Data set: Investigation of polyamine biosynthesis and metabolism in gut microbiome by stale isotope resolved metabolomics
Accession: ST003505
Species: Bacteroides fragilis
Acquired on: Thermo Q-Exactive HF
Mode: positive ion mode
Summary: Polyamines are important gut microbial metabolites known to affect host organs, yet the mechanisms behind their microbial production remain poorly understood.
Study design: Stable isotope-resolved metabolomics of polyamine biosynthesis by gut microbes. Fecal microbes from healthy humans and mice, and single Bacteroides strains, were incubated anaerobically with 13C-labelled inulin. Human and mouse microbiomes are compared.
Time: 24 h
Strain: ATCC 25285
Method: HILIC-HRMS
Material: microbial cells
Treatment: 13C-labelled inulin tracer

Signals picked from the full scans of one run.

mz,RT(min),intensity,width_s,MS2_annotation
126.1027,0.53,1.2e7,2,
112.0872,0.53,1.1e7,2,
124.0871,0.53,6.5e6,2,C6H10N3+
99.0920,0.53,5.5e6,2,
83.0609,0.53,5.5e6,2,
85.0765,0.53,4.4e6,2,
152.1182,0.53,4.3e6,2,
123.0918,0.53,4.0e6,2,
136.0870,0.53,3.9e6,2,
115.0868,0.53,3.6e6,2,
150.1026,0.53,3.2e6,2,C8H12N3+
139.0979,0.53,3.1e6,2,
153.1135,0.53,3.0e6,2,
101.0713,0.53,3.0e6,2,
127.1230,0.53,2.9e6,2,
122.0715,0.53,2.9e6,2,
95.0608,0.53,2.8e6,2,
154.1339,0.53,2.8e6,2,
73.0767,0.54,9.0e6,2,
87.0922,0.54,8.5e6,3,
125.1075,0.54,6.1e6,3,
59.0611,0.54,3.4e6,2,
111.0920,0.55,6.3e7,2,C6H11N2+
88.0762,0.55,3.6e7,2,
100.0761,0.55,3.1e7,2,
113.1077,0.55,2.2e7,3,
115.1233,0.55,1.8e7,2,
139.1231,0.55,1.5e7,2,C8H15N2+
74.0971,0.55,1.4e7,3,
131.1181,0.55,6.3e6,3,C6H15N2O+
157.1337,0.55,5.4e6,3,C8H17N2O+
114.0917,0.55,4.8e6,3,
156.1497,0.55,4.2e6,2,
132.1021,0.55,3.0e6,4,
100.0762,0.61,2.8e7,41,
88.0763,0.61,2.7e7,9,
74.0971,0.62,9.3e6,4,
102.1282,0.62,4.1e6,4,
88.0763,0.74,1.4e7,2,
88.0763,0.86,1.2e7,11,
130.1592,0.97,2.8e6,6,C8H20N+
130.1592,1.01,2.9e6,2,C8H20N+
88.0763,1.06,1.1e7,3,
88.0763,1.09,1.1e7,2,
383.3996,1.11,2.1e7,61,
130.1592,1.11,2.9e6,6,C8H20N+
130.1592,1.17,3.0e6,3,C8H20N+
130.1592,1.25,2.8e6,2,
130.1592,1.30,3.1e6,5,C8H20N+
88.0763,1.30,1.0e7,6,
88.0763,1.38,9.6e6,7,
102.1282,1.39,1.5e7,47,
130.1592,1.39,3.2e6,4,C8H20N+
130.1592,1.48,3.3e6,3,C8H20N+
102.1282,1.49,1.5e7,4,
130.1592,1.50,3.3e6,3,C8H20N+
338.3417,1.51,2.3e7,62,C22H44NO+
163.1330,1.52,4.7e6,81,
102.1282,1.53,1.4e7,2,
100.0762,1.54,1.3e7,3,
130.1592,1.55,3.2e6,34,C8H20N+
389.2538,1.69,4.3e6,14,
357.2145,1.72,6.2e6,15,
294.8611,1.72,3.6e6,15,
427.2646,1.72,3.2e6,15,
332.8716,1.72,3.0e6,15,
300.1988,1.80,8.0e6,21,
102.1282,1.85,1.1e7,13,
430.2438,1.88,7.9e6,20,
327.3371,1.88,3.3e6,20,
223.0638,1.96,3.1e6,13,
460.2696,1.99,1.3e7,16,C26H38NO6+
102.1282,1.99,1.1e7,14,
324.2171,1.99,4.5e6,19,C18H30NO4+
375.3219,2.00,4.6e6,20,
243.1831,2.00,3.2e6,16,
432.2381,2.02,1.1e7,15,
415.2117,2.02,4.6e6,15,
316.2121,2.03,2.3e7,10,
282.2793,2.03,1.0e7,21,
279.1593,2.03,1.0e7,17,
461.2730,2.03,3.7e6,16,
244.1910,2.08,5.0e6,6,
245.1863,2.09,4.1e6,6,C12H25N2O3+
231.1706,2.16,3.8e6,9,C11H23N2O3+
229.1549,2.17,7.4e6,9,
243.1342,2.18,3.8e6,9,C11H19N2O4+
229.1186,2.21,4.5e6,9,
215.1393,2.22,8.2e6,9,
189.1236,2.22,6.2e6,9,
219.1342,2.22,4.6e6,9,
247.1291,2.22,3.5e6,11,
261.1448,2.22,3.2e6,9,C11H21N2O5+
246.1451,2.22,3.0e6,9,C10H20N3O4+
201.0872,2.27,3.1e6,13,C8H13N2O4+
175.1080,2.27,2.8e6,12,
230.1138,2.28,5.4e6,15,C9H16N3O4+
244.1295,2.28,4.7e6,17,C10H18N3O4+
176.0919,2.34,1.0e7,17,C7H14NO4+
258.1815,2.34,5.5e6,15,
187.1079,2.34,5.4e6,13,C8H15N2O3+
217.1185,2.34,4.4e6,16,
130.0501,2.39,1.9e7,7,
118.0866,2.43,3.5e6,10,
212.0953,2.51,7.8e6,38,
102.1282,2.52,1.6e7,30,
213.1235,2.53,2.8e6,74,C10H17N2O3+
118.0866,2.55,3.9e6,7,
118.0866,2.60,3.7e6,5,
327.3371,2.68,4.3e6,50,
460.2695,2.69,3.8e6,49,C26H38NO6+
282.2793,2.88,2.4e7,50,
279.1593,2.88,8.4e6,50,
284.2949,2.88,7.4e6,50,
256.2636,2.88,7.3e6,54,
330.3368,2.88,6.5e6,57,C20H44NO2+
432.2382,2.88,5.7e6,44,
230.1137,2.88,3.2e6,32,C9H16N3O4+
280.2637,2.88,3.0e6,50,
172.1333,3.06,3.1e6,52,C9H18NO2+
302.3055,3.08,4.5e6,59,
118.0866,3.08,4.0e6,32,
228.1960,3.08,3.0e6,53,C13H26NO2+
102.1282,3.09,1.5e7,60,
118.0866,3.34,3.8e6,10,
274.2742,3.38,7.2e6,79,
118.0866,3.42,3.7e6,4,
118.0866,3.46,4.4e6,4,
86.0971,3.46,3.2e6,3,
338.3418,3.47,3.3e7,77,C22H44NO+
118.0866,3.54,4.1e6,4,
258.1103,3.58,3.6e6,35,C8H21NO6P+
132.1021,3.62,3.2e7,24,C6H14NO2+
235.1191,3.62,7.6e6,59,C11H15N4O2+
118.0866,3.62,4.5e6,16,
86.0970,3.62,3.8e6,11,
212.1031,3.62,3.3e6,44,C9H14N3O3+
189.1235,3.62,2.8e6,17,
339.3454,3.63,7.8e6,87,
86.0971,3.68,3.0e6,3,
100.0762,3.69,1.3e7,90,
383.3997,3.70,8.4e6,17,
88.0763,3.78,1.1e7,54,
163.1330,3.86,1.1e7,16,
114.0917,3.86,3.3e6,10,C6H12NO+
88.0763,3.87,1.4e7,13,
100.0762,3.91,1.7e7,17,
221.1699,3.91,4.2e6,10,
114.0917,3.91,3.7e6,5,
272.1857,3.92,2.2e7,8,C14H26NO4+
218.2116,3.94,7.4e6,8,C12H28NO2+
246.2065,3.95,4.2e6,7,
202.1802,3.96,4.6e7,5,
248.2221,3.96,3.9e7,6,
233.1497,3.96,4.1e6,4,
235.1191,3.97,3.8e7,5,
215.1392,3.97,3.3e7,5,
229.1548,3.97,2.3e7,5,C11H21N2O3+
189.1235,3.97,1.8e7,7,
219.1341,3.97,1.0e7,7,
118.0866,3.97,5.5e6,5,
203.1392,3.97,4.6e6,5,
60.0452,3.97,3.6e6,2,
263.1391,3.97,3.2e6,5,
366.2138,3.97,2.8e6,6,
212.1031,4.00,1.8e7,8,C9H14N3O3+
251.1504,4.00,8.1e6,6,
286.1762,4.00,6.7e6,7,C13H24N3O4+
237.1347,4.00,6.4e6,6,
246.1450,4.00,5.7e6,10,C10H20N3O4+
272.1606,4.00,5.5e6,8,
260.1606,4.00,4.1e6,6,
262.1188,4.00,4.0e6,8,
298.0970,4.00,3.8e6,6,5'-methylthioadenosine; C11H15N5O3S [M+H]+
343.1977,4.00,3.6e6,7,C15H27N4O5+
279.1341,4.00,3.0e6,10,tyrosyl-proline; C14H18N2O4 [M+H]+
120.0811,4.01,2.7e7,4,C8H10N+
329.1820,4.01,2.8e6,8,C14H25N4O5+
166.0864,4.05,2.0e8,9,
120.0811,4.05,2.8e7,2,
175.1079,4.05,5.9e6,12,
328.1393,4.05,4.7e6,9,
294.1548,4.06,7.5e6,9,
201.0872,4.08,3.5e6,8,
161.0922,4.12,3.1e6,13,C6H13N2O3+
120.0811,4.15,1.3e7,5,C8H10N+
86.0970,4.19,4.5e6,4,
130.0501,4.20,2.5e7,4,
217.1185,4.21,7.0e6,78,C9H17N2O4+
132.1021,4.24,5.0e7,13,C6H14NO2+
120.0811,4.24,1.0e7,4,
130.0501,4.25,2.7e7,7,
259.0926,4.25,4.2e6,8,C10H15N2O6+
120.0811,4.31,9.1e6,4,C8H10N+
338.3417,4.36,2.2e7,83,C22H44NO+
86.0970,4.38,6.0e6,22,
118.0866,4.38,2.8e6,7,
120.0811,4.39,9.4e6,4,
102.1282,4.39,6.3e6,12,C6H16N+
268.1041,4.44,2.4e7,13,C10H14N5O4+
